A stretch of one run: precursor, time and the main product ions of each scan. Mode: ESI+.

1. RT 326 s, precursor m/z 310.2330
107.0488 22.7 / 149.0584 34.2 / 150.0607 2.3 / 181.0849 100.0 / 182.0877 11.0 / 237.1468 20.5 / 238.1499 2.6 / 310.2355 2.4

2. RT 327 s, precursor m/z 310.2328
107.0488 25.1 / 149.0585 34.1 / 150.0618 3.3 / 181.0849 100.0 / 182.0879 8.1 / 237.1472 16.2 / 238.1491 2.5

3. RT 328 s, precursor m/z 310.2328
107.0488 22.9 / 149.0588 39.1 / 150.0620 3.4 / 181.0847 100.0 / 182.0892 11.5 / 237.1476 20.1 / 238.1500 2.3 / 310.2360 2.5

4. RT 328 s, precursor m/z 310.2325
107.0485 26.6 / 108.0523 2.9 / 149.0592 35.8 / 150.0634 3.3 / 181.0848 100.0 / 182.0873 11.1 / 237.1473 19.6 / 238.1519 2.7

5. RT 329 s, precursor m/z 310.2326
107.0491 26.4 / 149.0591 39.5 / 150.0606 5.0 / 181.0850 100.0 / 182.0886 11.3 / 237.1475 17.3 / 238.1488 2.8

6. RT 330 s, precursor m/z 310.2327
107.0486 24.9 / 149.0587 39.4 / 150.0629 5.1 / 181.0845 100.0 / 182.0880 11.4 / 237.1464 22.0 / 238.1495 4.6 / 310.2357 2.9

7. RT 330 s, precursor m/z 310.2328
107.0483 24.2 / 149.0583 37.2 / 150.0621 4.7 / 181.0844 100.0 / 182.0883 11.3 / 237.1463 20.0 / 238.1505 3.6

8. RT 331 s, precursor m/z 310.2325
107.0487 24.2 / 149.0587 38.2 / 150.0608 4.2 / 181.0846 100.0 / 182.0879 11.8 / 237.1470 22.3 / 238.1495 2.6

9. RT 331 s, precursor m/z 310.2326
107.0486 24.7 / 149.0584 36.8 / 150.0623 3.0 / 181.0847 100.0 / 182.0871 10.0 / 237.1470 19.8 / 238.1511 3.1 / 310.2366 2.0

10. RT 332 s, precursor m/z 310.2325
107.0485 26.0 / 149.0585 34.5 / 150.0614 4.5 / 181.0845 100.0 / 182.0873 9.2 / 237.1459 20.3 / 238.1492 2.8 / 310.2363 2.1

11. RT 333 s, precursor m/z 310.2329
107.0483 24.8 / 108.0514 2.5 / 149.0583 39.9 / 150.0627 3.5 / 181.0844 100.0 / 182.0865 11.5 / 237.1465 19.1 / 238.1489 2.5 / 310.2350 2.4

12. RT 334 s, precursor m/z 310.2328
107.0487 26.5 / 108.0521 2.1 / 149.0583 41.5 / 150.0629 2.7 / 181.0846 100.0 / 182.0875 11.9 / 237.1463 20.7 / 238.1501 3.1

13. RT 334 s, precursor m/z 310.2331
107.0486 26.4 / 108.0517 2.7 / 149.0590 37.7 / 150.0626 4.1 / 181.0849 100.0 / 182.0879 9.9 / 237.1470 23.0 / 238.1498 3.5 / 310.2351 2.3

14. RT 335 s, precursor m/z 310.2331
107.0487 23.9 / 149.0588 36.8 / 150.0617 3.4 / 181.0850 100.0 / 182.0880 10.3 / 237.1463 19.9 / 238.1480 3.8

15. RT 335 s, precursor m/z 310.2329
107.0487 26.4 / 149.0592 34.5 / 150.0620 3.4 / 181.0851 100.0 / 182.0881 10.9 / 237.1478 23.7 / 238.1498 3.4 / 310.2346 2.3

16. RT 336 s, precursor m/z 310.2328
107.0489 23.8 / 108.0523 2.5 / 149.0589 33.2 / 150.0619 3.8 / 181.0850 100.0 / 182.0885 13.1 / 237.1466 23.1 / 238.1501 3.0 / 310.2348 2.2

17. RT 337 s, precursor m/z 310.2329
107.0485 27.0 / 149.0587 34.7 / 150.0618 3.5 / 181.0850 100.0 / 182.0888 11.1 / 237.1468 23.6 / 238.1500 2.8 / 310.2356 2.1

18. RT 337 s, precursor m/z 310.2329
107.0484 24.4 / 149.0589 40.0 / 150.0626 3.2 / 181.0844 100.0 / 182.0876 11.9 / 237.1467 24.0 / 238.1516 4.4 / 310.2359 3.2

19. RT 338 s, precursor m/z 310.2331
107.0483 23.7 / 149.0578 33.1 / 150.0634 2.7 / 181.0846 100.0 / 182.0878 13.4 / 237.1466 22.4 / 238.1500 4.1

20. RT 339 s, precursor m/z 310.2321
107.0487 25.6 / 149.0590 39.1 / 150.0619 2.9 / 181.0845 100.0 / 182.0873 9.4 / 237.1468 22.7 / 238.1522 4.9

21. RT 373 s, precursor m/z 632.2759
105.0323 12.9 / 107.0507 3.6 / 121.0630 3.5 / 161.0939 4.7 / 171.0764 3.5 / 175.0726 5.0 / 185.0931 3.2 / 187.0738 3.2 / 189.0906 6.5 / 195.1147 4.2 / 223.1116 4.6 / 223.1428 3.3 / 227.1049 6.6 / 233.1307 3.9 / 237.1620 6.6 / 243.0976 3.1 / 247.1461 8.7 / 251.1043 3.5 / 251.1401 4.6 / 255.1718 3.2 / 263.1388 3.1 / 265.1577 21.5 / 266.1604 4.5 / 275.1411 10.7 / 283.1674 16.5 / 293.1509 54.4 / 294.1560 6.1 / 297.1110 6.0 / 311.1620 100.0 / 312.1638 15.5 / 329.1732 11.8 / 353.1763 4.5 / 415.1875 8.3 / 433.2007 8.7 / 451.2104 7.5 / 555.2420 5.3

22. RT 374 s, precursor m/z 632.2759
105.0332 16.9 / 107.0467 3.1 / 135.0773 3.7 / 161.0937 7.6 / 175.0727 3.5 / 185.0936 3.5 / 195.1149 7.4 / 201.0900 3.1 / 223.1094 4.6 / 227.1053 7.8 / 237.1628 4.5 / 241.1247 3.7 / 247.1453 9.5 / 251.1033 4.8 / 251.1431 5.9 / 263.1428 3.1 / 265.1571 26.0 / 266.1614 5.6 / 267.1341 3.6 / 269.1143 3.2 / 269.1496 3.7 / 275.1404 10.8 / 283.1666 19.0 / 293.1526 43.9 / 294.1536 5.5 / 297.1085 6.2 / 311.1620 100.0 / 312.1676 15.1 / 313.1736 3.8 / 329.1749 9.0 / 353.1730 3.8 / 415.1902 8.1 / 433.1972 11.5 / 451.2089 5.4 / 475.2051 3.1 / 555.2365 4.9

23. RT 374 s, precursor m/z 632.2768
105.0331 13.9 / 149.0953 3.0 / 161.0944 3.5 / 175.0743 4.1 / 189.0883 3.5 / 195.1153 3.2 / 201.0881 4.7 / 223.1126 5.9 / 227.1065 9.0 / 233.1300 3.6 / 237.1609 7.0 / 241.1185 3.9 / 247.1474 8.9 / 249.1208 3.4 / 251.1050 3.6 / 251.1449 4.9 / 263.1403 3.4 / 265.1576 21.3 / 266.1606 5.2 / 267.1353 3.7 / 269.1557 3.0 / 275.1419 6.2 / 283.1687 20.5 / 284.1709 3.3 / 293.1524 48.8 / 294.1547 10.7 / 297.1101 7.3 / 311.1620 100.0 / 312.1639 14.9 / 313.1697 3.7 / 329.1731 9.8 / 371.1793 3.1 / 415.1930 7.1 / 433.1961 8.6 / 451.2092 7.0 / 555.2360 4.1

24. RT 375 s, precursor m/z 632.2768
105.0320 17.9 / 135.0793 3.8 / 145.1021 3.7 / 161.0938 6.7 / 175.0735 6.0 / 185.0988 3.4 / 187.0737 3.3 / 189.0898 5.8 / 195.1167 5.6 / 199.1111 4.9 / 201.0888 7.4 / 207.1129 3.7 / 223.1102 5.2 / 225.1274 5.2 / 227.1030 6.5 / 233.1307 5.1 / 237.1610 9.1 / 247.1461 6.2 / 251.1028 4.4 / 251.1382 7.3 / 265.1567 29.6 / 266.1603 4.8 / 269.1142 3.4 / 275.1422 13.0 / 281.1501 3.6 / 283.1669 24.4 / 293.1516 50.6 / 294.1553 9.0 / 297.1109 7.3 / 311.1612 100.0 / 312.1632 17.9 / 329.1730 8.9 / 415.1882 7.5 / 433.1982 8.1 / 451.2112 10.2 / 555.2341 5.8

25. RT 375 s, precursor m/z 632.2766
105.0326 12.2 / 145.0998 3.2 / 149.0955 3.1 / 161.0969 8.4 / 189.0915 5.3 / 195.1127 3.0 / 201.0867 2.8 / 209.0912 3.9 / 223.1103 4.2 / 227.1044 4.5 / 233.1287 3.0 / 237.1602 5.0 / 241.1239 4.8 / 247.1472 10.7 / 251.1041 3.5 / 251.1385 7.8 / 265.1543 23.6 / 266.1606 5.0 / 267.1330 3.7 / 269.1477 3.3 / 275.1407 9.8 / 283.1656 20.4 / 293.1511 43.1 / 294.1550 9.0 / 297.1122 4.1 / 311.1622 100.0 / 312.1640 17.4 / 329.1718 8.1 / 353.1708 3.9 / 371.1822 3.0 / 415.1880 8.2 / 433.1993 7.2 / 434.2004 3.6 / 451.2096 8.6 / 475.2077 3.6 / 555.2408 5.5

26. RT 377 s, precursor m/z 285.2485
71.0905 2.9 / 110.0946 8.7 / 111.0788 3.4 / 113.1309 2.3 / 138.0899 100.0 / 139.0941 10.2 / 142.1494 2.4 / 156.1003 49.4 / 157.1000 3.9 / 174.1099 3.2 / 268.2296 5.7 / 269.2385 2.2 / 285.2470 5.8

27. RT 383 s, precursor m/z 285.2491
71.0862 2.3 / 88.0775 2.9 / 93.0736 2.4 / 109.0994 3.9 / 110.0936 5.4 / 113.1306 2.7 / 138.0896 100.0 / 139.0956 11.2 / 151.1446 2.1 / 156.1006 84.6 / 157.1012 6.3 / 197.1270 2.4 / 229.1119 2.0 / 267.1706 3.1

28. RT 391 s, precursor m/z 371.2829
109.1027 2.5 / 136.1117 14.2 / 137.0945 5.8 / 155.1065 21.6 / 156.1085 2.1 / 164.1076 14.8 / 165.1100 3.9 / 180.0989 3.4 / 182.1154 87.1 / 183.1219 10.4 / 200.1278 100.0 / 201.1292 12.7 / 224.1277 2.1 / 242.1370 24.4 / 268.2647 2.2 / 293.1447 2.2 / 293.1655 2.2 / 293.1781 2.2 / 311.1706 6.9 / 312.2523 12.7 / 354.2622 5.7

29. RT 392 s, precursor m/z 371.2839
136.1125 18.1 / 137.0959 4.7 / 155.1047 16.6 / 164.1047 18.1 / 165.1061 2.0 / 182.1154 100.0 / 182.1538 2.8 / 183.1138 5.9 / 200.1265 87.2 / 201.1298 6.6 / 242.1351 26.0 / 243.1421 5.7 / 268.2584 2.8 / 293.1552 2.8 / 311.1586 2.4 / 312.2553 9.1 / 354.2614 5.0 / 355.2584 2.2

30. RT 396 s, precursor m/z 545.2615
107.0464 0.8 / 165.1589 0.8 / 181.0759 0.8 / 189.0841 1.8 / 289.1653 2.1 / 291.1689 1.1 / 297.1821 2.1 / 313.1788 1.1 / 314.1830 1.0 / 329.7758 0.8 / 335.1632 2.4 / 337.1413 0.7 / 350.1636 1.3 / 360.1970 1.0 / 361.1589 0.8 / 361.2021 1.4 / 369.0914 0.7 / 378.1725 11.4 / 378.9903 1.1 / 379.1712 34.4 / 380.1737 9.6 / 397.1885 1.0 / 397.1953 1.4 / 398.1700 0.8 / 409.2521 0.8 / 483.3755 0.7 / 545.2694 100.0

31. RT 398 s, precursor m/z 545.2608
178.1293 0.9 / 254.9646 0.8 / 272.1412 0.8 / 289.1640 1.1 / 291.1743 1.8 / 307.1141 0.8 / 313.1845 2.4 / 333.1741 0.8 / 335.1599 3.7 / 335.1698 4.7 / 341.3738 0.8 / 352.1720 0.8 / 360.1894 1.5 / 361.1528 2.6 / 378.1720 12.6 / 379.1682 35.3 / 379.2107 2.5 / 380.1674 9.7 / 381.1680 1.2 / 397.1713 1.3 / 420.2145 0.7 / 470.3080 1.1 / 543.0831 1.0 / 543.3054 0.9 / 545.2673 100.0

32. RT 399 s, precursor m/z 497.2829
107.0489 7.0 / 139.1111 2.6 / 149.0948 8.0 / 159.0794 2.4 / 171.0790 2.0 / 175.0733 3.1 / 177.0900 2.3 / 193.0862 4.9 / 195.1151 2.5 / 197.0959 3.0 / 199.1117 2.3 / 207.1158 4.0 / 209.0937 3.0 / 209.1309 2.0 / 211.1105 4.6 / 223.1089 2.5 / 225.1256 5.1 / 237.1272 2.1 / 239.1411 2.5 / 239.1761 2.4 / 249.1617 3.8 / 251.1416 7.3 / 253.1203 4.1 / 253.1575 2.4 / 265.1568 2.4 / 267.1734 13.2 / 268.1768 2.1 / 269.1512 2.1 / 277.1568 7.0 / 285.1840 5.4 / 295.1675 31.7 / 296.1720 6.2 / 313.1782 66.8 / 314.1821 15.7 / 331.1882 5.4 / 497.2890 100.0

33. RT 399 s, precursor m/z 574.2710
105.0323 28.4 / 107.0858 8.2 / 123.0801 6.4 / 145.0992 6.8 / 147.0784 4.8 / 149.0936 5.4 / 159.0790 6.9 / 161.0951 5.3 / 163.1105 10.1 / 173.0940 9.8 / 173.1303 4.6 / 191.1059 13.2 / 197.1299 5.0 / 199.1129 5.8 / 209.1317 5.3 / 211.1100 5.7 / 213.1231 5.2 / 217.1199 5.3 / 225.1263 9.9 / 227.1422 6.6 / 237.1253 6.8 / 249.1616 15.0 / 253.1200 6.3 / 253.1545 4.6 / 255.1361 5.9 / 267.1733 30.9 / 268.1755 7.2 / 271.1314 6.1 / 277.1557 20.5 / 285.1835 10.5 / 295.1676 100.0 / 296.1705 23.2 / 313.1779 87.3 / 314.1794 17.1 / 417.2038 27.8 / 418.2061 8.9

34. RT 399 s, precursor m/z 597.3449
93.0698 19.5 / 102.0920 69.2 / 104.0726 18.0 / 107.0483 39.4 / 124.0464 16.0 / 133.0997 17.0 / 145.1108 20.9 / 147.0763 17.2 / 165.0871 16.5 / 175.1068 15.5 / 177.1038 24.9 / 177.1219 34.2 / 199.1434 21.2 / 203.0660 15.3 / 211.1190 19.9 / 217.1167 17.0 / 223.1072 26.6 / 225.1251 24.6 / 227.1078 16.7 / 247.1455 17.5 / 255.1359 15.5 / 266.1599 25.6 / 267.1706 25.9 / 293.1568 61.6 / 295.1640 100.0 / 311.1591 59.1 / 311.1854 19.9 / 313.1770 80.5 / 329.1836 26.3 / 339.1695 17.2 / 473.1735 36.7 / 474.1782 28.6 / 533.1953 15.0 / 583.3192 22.9 / 595.2123 15.3 / 597.3365 22.4

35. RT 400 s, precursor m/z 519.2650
335.1596 5.6 / 353.1705 57.1 / 353.2211 4.8 / 354.1744 14.2 / 355.1758 1.9 / 519.2710 100.0

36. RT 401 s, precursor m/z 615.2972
105.0343 10.6 / 107.0456 12.3 / 145.1004 10.4 / 181.1011 14.2 / 187.0719 8.2 / 189.0914 8.9 / 199.1100 7.9 / 213.0881 10.8 / 213.1250 8.7 / 223.1139 12.7 / 227.1032 16.4 / 227.1983 8.1 / 232.1210 8.0 / 237.1315 9.1 / 237.1639 21.5 / 241.1270 14.5 / 251.1387 17.7 / 253.1176 9.1 / 265.1600 55.8 / 266.1591 13.5 / 267.1347 17.5 / 267.1697 19.6 / 269.1238 12.8 / 283.1672 45.3 / 293.1501 60.4 / 294.1578 25.8 / 295.1625 22.3 / 311.1627 100.0 / 312.1663 29.4 / 313.1813 20.0 / 329.1683 28.0 / 353.1774 17.5 / 371.1850 10.2 / 395.2169 8.6 / 413.2236 14.7 / 431.2471 17.3

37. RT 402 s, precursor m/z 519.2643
335.1663 5.6 / 353.1717 55.7 / 353.2437 2.1 / 354.1743 11.9 / 354.2217 1.5 / 519.2706 100.0

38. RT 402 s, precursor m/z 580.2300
335.1605 28.9 / 336.1657 7.5 / 439.1884 3.8 / 457.1963 100.0 / 457.2712 2.1 / 458.2004 36.7 / 458.2528 2.1 / 459.2060 4.9 / 580.2373 16.0

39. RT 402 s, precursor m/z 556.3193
107.0483 10.2 / 149.0949 16.4 / 161.0939 4.5 / 171.1156 5.7 / 175.0735 6.1 / 183.1168 4.5 / 197.0948 3.6 / 197.1319 5.3 / 199.1100 5.1 / 201.0884 3.5 / 207.1134 3.7 / 211.1104 9.3 / 213.0901 3.5 / 225.1273 12.7 / 227.1057 17.7 / 235.1093 3.6 / 237.1244 4.5 / 239.1043 6.7 / 239.1408 4.1 / 239.1779 9.9 / 249.1628 8.2 / 253.1210 9.4 / 253.1562 3.7 / 255.1364 4.7 / 267.1726 77.5 / 268.1747 14.6 / 277.1566 17.0 / 278.1596 3.5 / 285.1826 5.2 / 295.1677 100.0 / 296.1703 24.8 / 313.1777 42.1 / 314.1804 9.6 / 337.1799 3.5 / 355.1893 5.5 / 373.1989 4.0

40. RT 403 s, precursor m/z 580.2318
335.1592 25.6 / 336.1627 7.2 / 411.1777 2.1 / 439.1847 2.9 / 457.1970 100.0 / 457.2597 4.7 / 458.2010 33.0 / 459.2046 7.5 / 580.2371 17.1

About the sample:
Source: Euphorbia lathyris
Acquired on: Maxis II q-TOF
Study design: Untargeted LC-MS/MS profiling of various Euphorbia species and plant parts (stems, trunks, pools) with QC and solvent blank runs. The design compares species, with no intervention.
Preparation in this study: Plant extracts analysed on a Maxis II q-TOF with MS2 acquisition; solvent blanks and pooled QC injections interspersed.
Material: stem
Study: Various plant parts
Repository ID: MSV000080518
